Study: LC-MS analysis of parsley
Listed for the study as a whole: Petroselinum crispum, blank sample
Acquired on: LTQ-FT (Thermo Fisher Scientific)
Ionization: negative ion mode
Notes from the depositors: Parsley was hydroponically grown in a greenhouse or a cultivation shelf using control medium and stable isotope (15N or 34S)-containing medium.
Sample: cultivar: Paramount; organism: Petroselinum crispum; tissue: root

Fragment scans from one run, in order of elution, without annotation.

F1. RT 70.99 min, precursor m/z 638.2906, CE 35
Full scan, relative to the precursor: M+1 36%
Product m/z = 215.9937,259.2033,267.1627,298.3264,324.2490,334.1724,342.2611,360.1342,378.2996,380.1973,396.2888,458.2817,483.5242,566.2748,584.5256,592.3173,594.2345,602.6711,619.9598
Relative = 7,4,4,8,10,3,31,9,65,8,100,3,3,4,4,5,15,4,11

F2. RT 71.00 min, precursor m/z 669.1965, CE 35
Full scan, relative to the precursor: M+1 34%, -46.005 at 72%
Product m/z = 254.1351,315.3908,324.2094,325.2745,336.0570,339.2567,341.3680,352.3784,355.2218,393.3999,412.3132,427.8367,428.5004,482.1417,528.2913,542.2370,551.8741,571.6774,572.5782,574.5797,588.3997,589.4783,602.2661,603.6918,607.7491,609.8687,610.4717,615.3016,624.1653,626.4197,630.5298,633.9846,647.8707,651.2950,651.9613,652.6354
Relative = 16,14,6,20,16,32,13,12,20,23,11,32,27,17,29,16,14,53,16,41,16,11,18,34,32,58,19,9,100,6,49,14,22,58,57,85

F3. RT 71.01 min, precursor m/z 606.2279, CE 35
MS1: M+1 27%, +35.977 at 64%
Product m/z = 269.2109,400.4044,407.3203,443.2648,451.3024,464.4034,482.3631,508.1924,526.3355,544.3607,545.3205,561.3296,562.2684,564.4200,570.1972,588.3824
Relative = 4,8,4,4,7,5,6,15,37,5,3,6,100,4,6,50

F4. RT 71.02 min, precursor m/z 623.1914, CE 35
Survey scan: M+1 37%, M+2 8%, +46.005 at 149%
Product m/z = 339.1284,365.1443,383.1589,459.3085,503.1710
Relative = 13,87,12,6,100

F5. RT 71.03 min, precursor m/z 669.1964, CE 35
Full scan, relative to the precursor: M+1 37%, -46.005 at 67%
Product m/z = 253.1598,306.2031,308.3526,309.9605,327.3567,358.3463,376.4174,379.7521,413.4630,424.3025,457.7305,458.3816,474.2047,475.1579,483.4079,485.2809,487.3718,489.1409,492.3452,495.9979,499.5080,509.3842,518.5277,552.7755,574.4191,598.4540,607.5105,623.9694,626.1165,634.4828,639.5874,641.4514,651.4868,652.4044,655.3941,661.6923
Relative = 19,16,15,18,12,5,17,18,8,25,8,19,16,8,14,26,5,17,8,5,26,7,4,6,20,15,17,100,10,15,8,26,27,40,4,13

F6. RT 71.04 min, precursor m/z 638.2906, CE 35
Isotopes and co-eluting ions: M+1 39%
Product m/z = 216.1652,298.2115,324.1538,342.2740,360.2154,378.1635,380.1004,396.2373,430.3062,542.4423,558.3747,594.3234,602.3928,620.1627
Relative = 11,6,7,26,6,69,5,100,6,4,6,7,6,11

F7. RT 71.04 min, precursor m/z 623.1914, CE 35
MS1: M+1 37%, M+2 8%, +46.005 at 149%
Product m/z = 339.1417,365.1537,366.1189,383.0584,384.1099,459.2452,503.1314,504.1373
Relative = 10,82,19,12,3,5,100,28

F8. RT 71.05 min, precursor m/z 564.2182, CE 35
Product m/z = 269.1376,270.1461,409.3937,432.3295,441.3942,445.4211,466.4420,484.2061,510.2594,528.3038,546.3622
Relative = 14,20,3,6,5,4,5,4,40,39,100

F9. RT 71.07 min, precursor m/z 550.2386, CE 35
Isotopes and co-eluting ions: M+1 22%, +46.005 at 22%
Product m/z = 179.0499,210.0228,235.9216,254.1181,262.1792,272.1392,290.0992,308.0854,316.1857,341.9923,370.2759,384.1843,388.3049,427.1858,439.3870,452.3950,454.4120,470.3044,484.4610,488.2625,496.3512,506.4471,514.3751,516.3182,532.4001
Relative = 5,6,3,37,5,8,46,92,3,10,40,5,5,10,7,20,15,10,6,3,100,21,75,5,37

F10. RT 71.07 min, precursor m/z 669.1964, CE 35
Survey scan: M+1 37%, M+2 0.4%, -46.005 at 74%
Product m/z = 202.0972,268.0966,325.3384,346.2983,368.2228,411.0341,412.0302,476.2314,490.3553,495.5715,500.3088,518.1163,522.5585,530.4072,532.0911,552.9968,574.4289,577.0147,582.4226,587.4052,595.5934,596.7730,601.1994,603.1800,606.1917,607.3889,623.3960,624.3706,633.0749,634.5732,638.2836,644.4969,647.4297,651.4435,652.2673,653.0421
Relative = 13,14,15,9,9,27,27,15,14,39,59,19,49,18,17,23,19,16,51,36,22,13,32,9,18,82,57,99,22,5,7,70,100,29,10,34

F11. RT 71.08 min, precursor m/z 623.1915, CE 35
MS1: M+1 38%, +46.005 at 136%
Product m/z = 339.2309,340.1583,365.1208,366.2410,383.0829,459.2399,503.1291,504.2261
Relative = 10,3,85,19,10,7,100,25

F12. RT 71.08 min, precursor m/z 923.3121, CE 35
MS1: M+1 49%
Product m/z = 370.7777,519.2400,549.2592,551.3164,567.3407,625.3951,681.5129,697.3039,699.2767,711.2021,727.2924,729.2079,747.2784,781.2729,843.1779,875.3436,887.2449,905.3072
Relative = 4,3,7,5,16,6,4,5,6,4,48,17,43,21,3,54,5,100

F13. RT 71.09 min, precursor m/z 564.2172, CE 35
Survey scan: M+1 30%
Product m/z = 161.9172,269.1293,270.1041,383.3541,432.1478,441.3781,453.2635,466.3839,484.3735,510.3813,520.2622,528.3461,546.3123
Relative = 6,19,33,5,8,8,3,8,6,41,7,50,100

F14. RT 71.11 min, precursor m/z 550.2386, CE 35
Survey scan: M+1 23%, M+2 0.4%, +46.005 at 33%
Product m/z = 179.0518,210.1371,220.1526,254.1852,272.0907,290.1307,308.1240,330.2228,342.1138,370.2711,384.2061,421.2862,427.3868,439.0411,452.3369,454.2986,470.3682,490.0423,496.3303,506.1683,514.3398,516.5347,532.2639
Relative = 7,10,3,45,11,60,100,5,8,17,6,6,9,3,14,21,12,5,63,22,51,6,45

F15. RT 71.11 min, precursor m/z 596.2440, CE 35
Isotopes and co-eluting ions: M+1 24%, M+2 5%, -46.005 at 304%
Product m/z = 390.2129,415.3764,416.3019,440.4129,452.1286,456.3876,466.3671,472.4060,484.3189,498.3479,502.1815,510.1157,516.3605,520.2391,534.3552,542.2542,552.2784,560.3160,564.3315,568.1313,578.3638
Relative = 3,10,4,6,4,3,6,4,76,43,3,5,39,93,4,33,100,9,5,4,57

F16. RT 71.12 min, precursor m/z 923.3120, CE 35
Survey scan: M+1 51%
Product m/z = 519.2890,551.2392,567.3312,683.4565,697.3928,711.3625,715.4282,727.2466,729.2892,747.1898,781.3433,875.3450,879.3517,887.4200,905.2651
Relative = 5,6,12,3,3,6,3,31,11,44,19,50,3,7,100

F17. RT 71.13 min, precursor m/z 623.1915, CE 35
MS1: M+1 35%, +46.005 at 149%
Product m/z = 339.1061,365.1243,366.1387,383.0854,459.2145,503.1472,504.1638
Relative = 11,89,21,11,7,100,29

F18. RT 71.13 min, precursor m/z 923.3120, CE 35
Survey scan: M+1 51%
Product m/z = 501.3233,519.0897,520.3351,549.2840,551.3541,567.2157,568.2823,682.3681,698.3362,699.4218,727.2377,728.3589,729.3682,730.3862,741.2187,747.2360,748.3736,781.2473,782.3367,875.3929,876.3597,887.5547,888.2750,905.3107,906.3398
Relative = 5,6,4,7,4,8,5,3,5,3,41,36,6,8,4,37,40,16,27,41,48,5,8,68,100

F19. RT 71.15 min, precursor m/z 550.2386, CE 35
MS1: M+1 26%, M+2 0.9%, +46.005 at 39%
Product m/z = 162.0564,178.9342,210.1090,219.9764,254.0156,272.1472,277.1945,290.1234,308.1786,321.2553,342.2372,348.0654,351.8763,370.2277,373.0980,384.2090,385.3688,404.3070,411.3542,427.2942,439.2585,452.3376,454.2632,468.4576,470.3189,484.3751,488.3057,496.3765,506.1599,514.3343,532.4250
Relative = 4,7,5,5,65,11,5,67,100,3,17,6,4,17,3,7,4,4,3,6,5,11,13,4,20,4,4,56,25,48,19

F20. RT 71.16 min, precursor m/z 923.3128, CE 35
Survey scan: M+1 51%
Product m/z = 371.2856,519.2323,549.5500,551.4249,567.1961,625.2797,697.5134,711.3301,726.2216,727.3972,728.8647,729.4968,747.3456,781.2877,875.3876,887.2578,905.2789
Relative = 4,6,5,4,12,3,3,4,4,51,9,9,39,26,51,9,100

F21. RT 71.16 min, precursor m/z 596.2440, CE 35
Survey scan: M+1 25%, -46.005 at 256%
Product m/z = 226.0447,415.2900,416.3616,440.3470,454.4247,456.4050,466.4160,484.3441,498.4081,510.5014,516.3442,520.2629,534.2419,542.3340,551.7420,552.3593,560.4064,564.2641,568.4261,578.2369
Relative = 3,8,5,13,4,6,12,89,58,5,56,85,4,42,10,100,12,7,3,60

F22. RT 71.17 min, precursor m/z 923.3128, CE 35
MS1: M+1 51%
Product m/z = 355.0342,371.2074,519.3253,520.2471,534.4601,549.1872,550.3472,551.3110,567.1656,568.1730,605.4485,700.3615,725.2080,727.2719,728.3328,729.3462,730.3542,741.4288,747.3049,748.4506,781.2784,782.2399,875.4587,876.4142,879.4413,887.2731,888.3453,905.3594,906.4226
Relative = 4,4,6,3,3,5,5,9,17,5,3,4,4,57,29,11,13,3,43,26,27,13,34,42,4,5,7,100,72

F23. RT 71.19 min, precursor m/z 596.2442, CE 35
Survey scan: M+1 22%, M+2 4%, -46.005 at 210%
Product m/z = 390.4219,415.3022,416.2771,440.3669,441.3882,456.4453,466.3644,472.3311,484.3159,485.2612,498.2971,510.3632,516.3766,520.2365,542.2214,552.3085,560.3232,564.3256,568.1701,578.2241
Relative = 4,8,4,9,3,5,4,4,54,3,40,3,47,66,31,100,12,7,4,49

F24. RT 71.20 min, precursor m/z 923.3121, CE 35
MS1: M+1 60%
Product m/z = 355.2780,371.2885,424.8304,501.1655,502.2658,519.2886,533.3779,549.4502,551.3550,567.2576,568.3523,697.6349,698.7454,700.3943,711.4084,715.4108,725.1971,726.5649,727.3281,728.2938,729.2999,730.3331,740.8356,747.2938,748.3582,781.3445,782.3136,831.3723,874.5547,875.3223,876.4230,879.3221,887.2948,888.2787,905.3253,906.3398
Relative = 5,5,3,6,4,7,5,10,9,20,8,6,4,4,7,6,4,11,71,43,12,10,3,47,32,23,17,4,4,52,51,4,7,6,100,83

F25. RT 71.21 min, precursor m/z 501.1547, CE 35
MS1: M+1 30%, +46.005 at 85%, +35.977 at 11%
Product m/z = 217.0579,261.1273,381.0834
Relative = 8,69,100

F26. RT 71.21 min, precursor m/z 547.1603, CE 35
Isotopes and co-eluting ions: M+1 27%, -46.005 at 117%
Product m/z = 162.8692,239.0434,253.0200,259.0028,265.0474,321.2648,325.1057,339.0299,341.2302,355.0970,385.4495,392.3428,401.3362,411.0504,413.2786,427.3357,429.4011,431.3364,433.7101,457.0193,460.2224,461.3456,472.0649,473.2769,484.2796,486.7615,487.5681,501.0612,502.2003,503.3304,511.4041,514.4459,527.3420,528.2231,529.4363,531.9871
Relative = 42,28,11,11,17,19,39,52,65,98,29,47,24,24,12,51,13,10,8,44,37,16,23,40,68,30,12,93,54,83,16,24,71,13,100,22

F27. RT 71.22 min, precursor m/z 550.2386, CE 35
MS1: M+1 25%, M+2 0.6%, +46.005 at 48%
Product m/z = 169.9518,192.9327,211.1327,219.9740,254.2480,255.2315,272.0208,273.2344,279.7841,290.1808,291.1272,293.1517,308.1122,309.2278,316.2979,343.2433,361.4128,384.2200,385.3318,428.3177,442.2285,445.1572,455.3257,457.0398,471.3663,488.7541,495.7783,497.3184,506.7418,507.5665,509.6129,514.2327,515.3309,517.5273,532.9753,533.5876
Relative = 8,8,8,26,84,27,6,9,8,96,19,12,100,97,13,15,18,28,18,12,21,11,28,7,64,14,8,78,19,13,22,11,59,7,34,8

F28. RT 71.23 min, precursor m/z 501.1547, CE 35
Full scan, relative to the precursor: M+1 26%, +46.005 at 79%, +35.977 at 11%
Product m/z = 217.1402,261.1212,381.1289
Relative = 11,67,100

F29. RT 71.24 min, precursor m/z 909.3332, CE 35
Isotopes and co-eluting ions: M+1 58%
Product m/z = 699.4238,712.4402,713.3682,727.4102,733.4947,767.3879,861.3671,873.4534,891.4405
Relative = 5,13,99,10,15,25,100,12,95

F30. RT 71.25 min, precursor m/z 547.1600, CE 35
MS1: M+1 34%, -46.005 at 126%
Product m/z = 217.1997,339.1051,353.2195,363.1913,369.3725,373.1741,378.8414,415.0830,429.4153,433.4910,445.4666,449.3274,451.2883,452.8661,459.2693,460.2003,470.5189,475.4104,486.7852,500.8799,503.3442,527.9302,529.2304,530.2786
Relative = 16,5,8,59,18,8,7,10,100,16,21,33,10,14,24,33,8,23,18,50,52,11,18,6

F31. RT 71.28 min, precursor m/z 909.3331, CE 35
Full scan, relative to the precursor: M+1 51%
Product m/z = 699.3487,711.4788,712.5318,713.3701,715.3079,727.4557,733.2874,767.3946,861.3846,873.3489,891.4389
Relative = 7,5,16,51,4,11,14,26,100,7,91

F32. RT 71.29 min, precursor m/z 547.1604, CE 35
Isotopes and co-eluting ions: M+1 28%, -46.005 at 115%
Product m/z = 165.0056,187.0107,236.8965,241.1913,306.0931,341.3978,360.2620,361.2452,381.0840,395.2577,413.4259,439.1673,443.2755,457.5267,462.0090,475.4542,486.5917,493.4894,501.2032,511.4625,517.1219,519.5118,520.2103,527.6215,529.3665
Relative = 16,7,7,19,25,16,30,14,43,16,8,26,9,16,4,8,20,27,37,95,6,7,5,8,100

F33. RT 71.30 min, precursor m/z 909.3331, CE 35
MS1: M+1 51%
Product m/z = 699.4930,700.4803,712.3276,713.3455,714.4020,715.4839,727.3945,728.4307,733.4219,734.3796,767.3778,768.4557,861.3873,862.3685,873.3341,874.5407,891.3808,892.3873
Relative = 7,4,12,49,27,4,15,6,20,5,30,17,82,54,6,8,100,55

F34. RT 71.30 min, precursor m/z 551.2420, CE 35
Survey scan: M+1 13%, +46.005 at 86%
Product m/z = 178.9886,210.2690,211.1530,220.7936,236.0611,251.1942,254.2590,254.9775,271.9686,290.2631,291.2255,308.1081,309.2402,325.2014,329.2673,342.1634,347.2686,348.0508,357.2071,386.4254,422.3557,453.1826,454.3845,466.0699,481.3749,489.7189,497.3414,503.2254,505.3723,506.2059,507.3351,511.5882,515.3188,516.3807,517.2807,533.3067
Relative = 5,7,8,8,5,7,57,14,13,66,34,100,44,6,4,7,6,4,5,5,12,7,5,5,9,16,28,17,5,7,16,4,33,17,4,41

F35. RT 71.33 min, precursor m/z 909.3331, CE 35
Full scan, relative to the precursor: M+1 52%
Product m/z = 699.4046,711.3529,712.3464,713.3489,727.4131,733.4047,767.3062,861.3817,873.3900,891.3326
Relative = 5,5,10,42,12,14,27,91,8,100

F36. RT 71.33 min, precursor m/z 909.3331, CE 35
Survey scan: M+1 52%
Product m/z = 699.3373,712.3707,713.3447,714.3899,715.4951,716.3640,727.3873,728.4409,733.3713,734.3817,767.3746,768.3924,861.4040,862.4728,873.4470,874.3828,891.3834,892.4409
Relative = 8,17,40,19,3,3,10,6,17,6,28,13,81,52,5,4,100,55

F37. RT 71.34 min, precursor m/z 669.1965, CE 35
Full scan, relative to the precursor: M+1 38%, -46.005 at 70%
Product m/z = 250.7601,293.1349,296.1877,308.1340,315.2494,368.7527,391.0989,409.2661,449.3337,474.2316,487.2535,489.1155,491.5541,499.1443,523.4236,531.0958,537.3896,555.2238,571.2758,573.3362,577.0804,603.4860,605.0664,607.7831,614.9985,616.6841,623.2781,624.8127,625.4703,633.3992,637.1186,638.4442,651.4962
Relative = 4,21,6,4,9,9,6,13,5,27,29,7,5,9,4,33,5,5,8,10,7,7,17,4,13,4,100,8,5,18,11,4,62

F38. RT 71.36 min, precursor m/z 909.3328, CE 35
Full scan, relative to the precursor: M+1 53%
Product m/z = 699.2540,711.3220,712.2474,713.3914,714.4097,715.3463,716.4427,727.3953,728.4669,733.2844,734.3807,767.4213,768.3876,861.4194,862.4675,873.2930,874.3842,891.3858,892.4172
Relative = 10,4,13,58,32,4,3,13,14,19,16,30,18,83,98,6,13,89,100

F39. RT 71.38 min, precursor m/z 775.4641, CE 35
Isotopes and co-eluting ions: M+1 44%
Product m/z = 297.1506,309.8070,381.2741,393.0103,445.7125,463.3394,477.4410,491.0667,517.0625,575.2439,595.3457,601.4427,604.3797,611.2847,619.7985,637.5212,644.1726,655.5082,683.4626,685.4073,713.5912,714.6608,716.1987,729.5424,730.1599,731.4844,733.6384,737.2390,756.7125,757.5593,758.4675,761.2197
Relative = 4,5,4,4,13,3,9,5,15,5,5,7,5,30,4,4,5,6,5,18,10,4,5,100,9,13,3,16,15,3,7,4

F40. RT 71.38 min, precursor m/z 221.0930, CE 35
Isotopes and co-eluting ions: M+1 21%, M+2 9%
Product m/z = 150.0054,151.0495,162.0023,178.1200,203.1478,204.0366
Relative = 70,6,43,4,21,100
